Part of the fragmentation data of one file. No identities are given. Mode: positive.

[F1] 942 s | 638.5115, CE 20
86.097	12
102.055	12
155.082	13
173.092	79
174.096	6
201.087	100
202.091	8
242.150	5
314.171	7
539.261	6
566.929	7
567.261	4
621.369	6
638.512	63

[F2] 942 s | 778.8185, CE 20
175.119	1
445.252	1
472.220	1
558.243	1
558.744	1
575.211	1
652.151	2
704.251	1
760.810	1
769.813	7
770.313	5
770.814	2
778.818	100

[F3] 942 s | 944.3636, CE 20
120.081	26
230.077	34
253.118	35
352.165	24
359.120	54
488.162	58
528.156	36
545.184	50
586.251	25
590.209	22
647.231	29
657.215	35
664.258	34
674.241	30
675.225	86
692.252	100
822.293	41
839.320	29

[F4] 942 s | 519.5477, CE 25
60.045	6
86.097	12
169.061	14
175.119	12
228.098	4
256.093	5
264.269	8
327.081	5
388.230	8
442.658	7
445.252	35
446.255	6
456.656	8
492.174	9
502.498	7
513.544	6
513.878	4
519.547	100

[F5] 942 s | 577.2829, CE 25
70.065	76
86.096	27
110.071	34
127.087	22
155.081	28
183.149	22
211.144	17
236.237	6
263.139	100
264.142	15
421.701	7
488.230	17
488.564	14
539.588	23
539.923	26
540.257	7
558.561	6
577.279	13

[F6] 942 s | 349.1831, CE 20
70.065	3
110.071	1
120.081	2
157.097	11
166.086	3
185.092	11
263.139	13
349.183	100

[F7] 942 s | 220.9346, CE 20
84.960	10
89.060	10
90.977	100
97.991	14
114.971	19
116.002	21
134.012	35
137.988	11
139.963	6
152.023	6
156.969	9
157.017	8
157.028	9
157.973	7
162.007	8
174.985	17
175.028	14
198.001	33

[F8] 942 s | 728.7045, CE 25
70.065	58
86.097	81
214.155	36
242.150	53
263.139	79
299.171	73
384.261	28
394.245	31
412.255	44
464.213	27
527.742	27
577.275	26
591.621	47
591.956	43
592.289	28
723.035	40
723.370	29
728.704	100

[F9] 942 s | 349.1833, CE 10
157.097	1
166.086	1
185.092	3
263.139	1
309.054	1
349.183	100

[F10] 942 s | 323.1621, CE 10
258.892	1
258.968	2
277.096	4
277.216	1
280.950	2
281.247	1
282.221	2
282.905	7
299.080	2
300.916	5
301.065	2
301.096	1
305.174	1
305.247	2
323.162	100

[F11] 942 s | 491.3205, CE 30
70.065	1
491.320	100

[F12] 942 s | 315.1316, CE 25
80.948	1
131.049	1
134.060	2
135.003	1
168.102	2
186.112	1
214.917	1
224.921	1
232.928	6
250.901	1
250.939	4
251.059	1
264.932	1
268.912	1
269.069	1
287.100	4
298.106	1
315.131	100

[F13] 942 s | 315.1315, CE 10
232.928	1
250.901	1
250.939	1
268.911	1
273.955	1
274.950	1
287.885	1
291.966	1
292.927	1
292.961	1
315.131	100

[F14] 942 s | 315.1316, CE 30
80.948	2
84.960	4
131.049	3
134.060	5
135.003	2
168.102	5
186.112	2
204.933	2
212.921	1
222.944	2
224.921	2
232.928	9
250.939	11
251.059	2
269.069	2
270.073	2
287.100	7
315.131	100

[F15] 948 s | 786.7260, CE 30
70.064	100
72.079	8
86.095	9
110.070	29
155.080	8
184.072	11
263.138	91
264.141	12
310.139	11
400.197	4
464.213	12
527.740	5
742.421	7

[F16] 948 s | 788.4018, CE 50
70.065	88
84.045	40
84.081	57
86.097	100
101.071	22
102.055	42
110.072	62
129.102	41
131.118	12
155.082	13
173.092	42
183.150	17
187.072	9
201.087	29
215.139	9
240.134	11
242.150	9
267.109	11

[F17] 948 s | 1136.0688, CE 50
70.060	56
83.056	8
110.067	100
155.078	14
195.073	8
209.100	11
213.084	11
227.111	24
235.116	11
244.137	13
262.127	8
263.136	11
310.137	27
350.142	8
355.170	10
364.174	8
464.212	9
627.391	11

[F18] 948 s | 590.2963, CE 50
70.064	100
86.096	17
110.071	35
127.086	12
155.081	9
213.086	9
263.138	9
310.139	5
331.172	6

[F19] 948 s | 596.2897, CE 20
70.065	45
86.097	9
143.118	73
155.082	26
171.113	37
263.139	41
325.187	9
464.214	24
465.217	6
488.230	7
488.564	7
539.588	100
539.922	91
540.256	37
540.590	9
577.274	29
577.776	18
578.278	5

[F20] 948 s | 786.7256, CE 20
70.062	4
184.070	4
263.137	25
264.140	3
348.068	5
421.699	2
497.276	2
527.739	7
528.240	4
577.273	14
577.775	8
578.277	2
652.850	4
653.352	2
731.840	2
742.420	5
743.424	2
786.725	100

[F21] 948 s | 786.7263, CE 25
70.063	42
110.070	10
263.138	100
264.141	14
421.699	6
448.750	7
464.213	12
497.276	6
527.740	27
528.241	14
577.274	25
577.775	17
652.850	7
731.840	8
732.342	7
742.420	20
743.422	7
786.726	55

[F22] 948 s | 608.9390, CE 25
70.063	55
86.094	11
110.069	18
143.116	39
155.079	9
171.111	12
263.137	100
264.141	13
492.209	42
492.711	21
500.878	12
527.746	11
546.233	9
552.236	94
552.571	85
552.905	40
553.239	10
608.938	75

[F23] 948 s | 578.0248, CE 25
70.064	53
86.095	31
110.070	29
263.138	100
264.142	16
314.199	14
421.700	13
489.901	20
490.235	13
527.740	20
528.242	16
542.304	19
552.237	51
552.571	39
552.905	19
573.522	11
573.772	14
578.024	86

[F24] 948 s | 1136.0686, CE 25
110.069	25
235.116	27
263.137	68
301.127	20
372.165	15
382.185	54
400.196	100
401.199	21
563.258	18
634.296	15
655.387	69
842.394	17
854.939	15
855.442	19
936.974	17
1005.000	17
1005.505	16
1136.067	63

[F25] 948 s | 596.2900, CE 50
70.064	100
86.096	10
110.071	35
127.086	13
143.117	7
155.081	10
213.086	8
263.138	8
310.139	4

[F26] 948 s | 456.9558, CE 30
70.064	59
110.070	100
111.074	5
120.080	5
136.075	4
143.117	6
263.138	33
264.142	5
301.146	9
337.138	14
364.831	6
372.167	5
372.199	7

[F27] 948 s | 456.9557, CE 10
263.138	1
442.717	1
452.454	1
456.956	100

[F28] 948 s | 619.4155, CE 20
619.415	100

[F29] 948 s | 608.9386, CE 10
492.210	1
608.938	100

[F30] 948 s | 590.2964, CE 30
70.064	100
71.067	4
86.095	39
110.070	32
127.086	16
155.081	23
213.086	9
263.138	72
264.142	9
301.174	5
310.139	7
357.716	17
358.217	5
488.229	12
488.564	10
539.588	5

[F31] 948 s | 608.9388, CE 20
70.063	4
143.116	6
171.111	3
263.137	15
264.141	2
492.210	12
492.711	5
527.748	3
528.248	2
552.237	30
552.571	27
552.905	12
553.239	3
559.916	3
560.250	3
602.935	2
603.269	2
608.938	100

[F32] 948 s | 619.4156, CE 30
264.268	1
619.415	100

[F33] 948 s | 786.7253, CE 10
786.725	71
787.059	100

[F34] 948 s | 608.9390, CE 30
70.063	100
86.094	13
110.069	42
127.084	6
143.116	35
155.079	14
171.111	5
263.137	85
264.141	11
337.137	7
492.209	27
492.711	12
500.878	8
501.212	7
552.234	17
552.571	15
552.904	6
596.256	7

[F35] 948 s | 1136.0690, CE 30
70.060	22
110.067	100
235.115	36
263.135	88
301.125	28
364.173	23
372.163	18
382.184	54
400.194	51
443.201	14
580.260	12
627.390	17
655.386	49
656.388	13
819.421	17
819.923	15
854.940	30
855.441	22

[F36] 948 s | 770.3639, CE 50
70.062	100
71.065	4
86.093	8
110.068	40
155.079	4
227.111	10
244.138	5
263.137	6
534.267	4
627.392	5

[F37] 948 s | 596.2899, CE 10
143.117	6
171.112	7
325.186	3
539.588	82
539.922	70
540.256	31
540.590	8
596.289	100

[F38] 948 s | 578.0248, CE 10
552.236	1
578.024	100

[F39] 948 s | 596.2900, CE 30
70.064	100
86.096	11
110.071	31
127.086	16
143.117	28
155.081	29
171.112	5
213.086	6
263.138	63
264.142	9
310.139	6
464.214	5
488.229	8
488.564	7

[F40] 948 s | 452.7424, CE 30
70.065	73
84.081	26
86.097	100
127.087	20
129.102	27
132.102	53
155.082	24
209.092	8
213.087	26
226.119	20
244.129	18
247.129	11
270.108	47
339.203	23
344.182	19
357.213	16
401.203	17
417.177	9

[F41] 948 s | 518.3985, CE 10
86.097	100
87.100	5
132.102	30
173.092	16
201.087	22
513.024	6
516.149	8
516.273	9
516.398	9
516.523	10
518.399	85

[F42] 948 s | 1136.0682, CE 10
1136.068	100

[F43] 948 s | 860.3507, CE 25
84.044	25
86.096	4
88.039	9
91.054	4
101.071	10
119.049	5
133.061	12
136.076	100
137.079	8
181.097	4
223.108	6
244.093	7
300.677	6

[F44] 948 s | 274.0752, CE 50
56.965	100
84.960	9
105.070	4
177.022	5
179.038	23
180.081	5
195.033	14
197.048	84
205.054	12
215.059	24
221.049	5
223.064	25
225.080	5
241.075	5
251.059	7

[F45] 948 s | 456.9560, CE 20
70.064	20
110.070	45
263.138	43
264.142	7
337.138	13
364.831	5
374.162	11
379.677	6
397.842	5
420.189	7
420.439	5
442.717	6
445.454	5
445.705	6
452.453	7
452.704	6
452.955	5
456.956	100

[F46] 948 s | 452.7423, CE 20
70.065	29
84.081	12
86.097	95
129.102	18
132.102	92
155.082	16
213.087	13
226.119	30
244.129	32
247.129	19
270.108	40
339.203	19
344.181	34
357.213	26
383.192	12
401.203	100
402.206	18
417.249	13

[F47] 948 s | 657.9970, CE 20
74.060	23
86.097	10
120.081	35
166.086	100
167.090	9
183.077	4
200.103	11
249.123	5
267.134	58
268.138	8
274.092	4

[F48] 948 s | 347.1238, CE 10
278.893	1
306.892	1
329.207	1
347.124	100

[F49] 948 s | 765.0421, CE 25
70.062	24
110.069	19
263.137	100
264.140	13
400.196	6
570.791	12
571.294	7
588.264	6
655.388	8
668.333	12
668.666	13
669.001	10
677.664	16
677.998	18
678.332	10
726.365	7
726.866	5
765.042	95

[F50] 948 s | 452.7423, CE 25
70.065	53
84.081	19
86.097	100
127.087	13
129.102	22
132.102	71
155.082	22
213.087	21
226.119	24
244.129	23
247.129	15
270.108	48
339.203	21
344.181	27
357.213	19
401.203	45
417.177	11
417.249	11

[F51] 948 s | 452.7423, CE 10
86.097	9
132.102	20
226.119	8
244.129	18
247.129	3
344.181	6
357.213	10
387.195	3
401.203	63
402.206	11
443.737	7
444.238	4
452.742	100

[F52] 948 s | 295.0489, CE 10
223.026	1
237.037	1
251.059	5
252.123	1
253.017	3
254.949	1
269.032	2
269.069	3
271.027	3
271.961	1
272.000	3
272.961	1
277.038	16
277.216	2
278.042	1
289.023	1
290.011	2
295.049	100

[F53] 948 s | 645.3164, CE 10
645.316	100

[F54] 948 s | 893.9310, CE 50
70.064	100
86.095	5
110.070	50
127.085	14
155.080	17
209.102	5
213.086	10
263.138	7
310.139	10
350.145	5
352.124	5

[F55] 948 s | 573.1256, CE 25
317.031	37
335.041	11
449.125	100
450.128	15
467.135	13
493.114	53
494.117	8
511.125	8
537.104	37
538.107	6
555.115	12

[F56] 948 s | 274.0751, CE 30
56.965	29
196.112	4
197.048	7
207.069	7
223.064	7
225.080	18
233.048	9
251.059	100
252.062	6
269.070	48

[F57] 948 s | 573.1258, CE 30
251.059	5
299.020	5
317.031	62
318.034	5
335.041	16
449.125	100
450.128	14
467.135	12
493.115	18
537.104	7

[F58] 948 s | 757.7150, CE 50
70.064	100
72.079	6
86.095	7
110.070	46
127.085	4
155.080	6
209.102	5
213.086	5
227.113	7
244.139	5
263.138	8
310.138	7

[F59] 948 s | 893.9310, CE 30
70.064	86
110.070	42
127.085	9
143.117	10
155.080	38
235.118	6
252.133	7
263.138	100
264.142	11
310.139	13
382.186	7
394.244	5
400.197	9
409.207	7
418.208	15
446.203	6
464.213	12
731.840	5

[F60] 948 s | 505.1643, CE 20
87.055	1
120.081	3
166.086	1
409.129	1
432.131	4
448.142	1
453.135	1
496.159	1
496.651	5
497.152	2
505.164	100

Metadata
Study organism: Homo sapiens
Data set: Recurrent unidentified spectra of human plasma (consensus spectra)
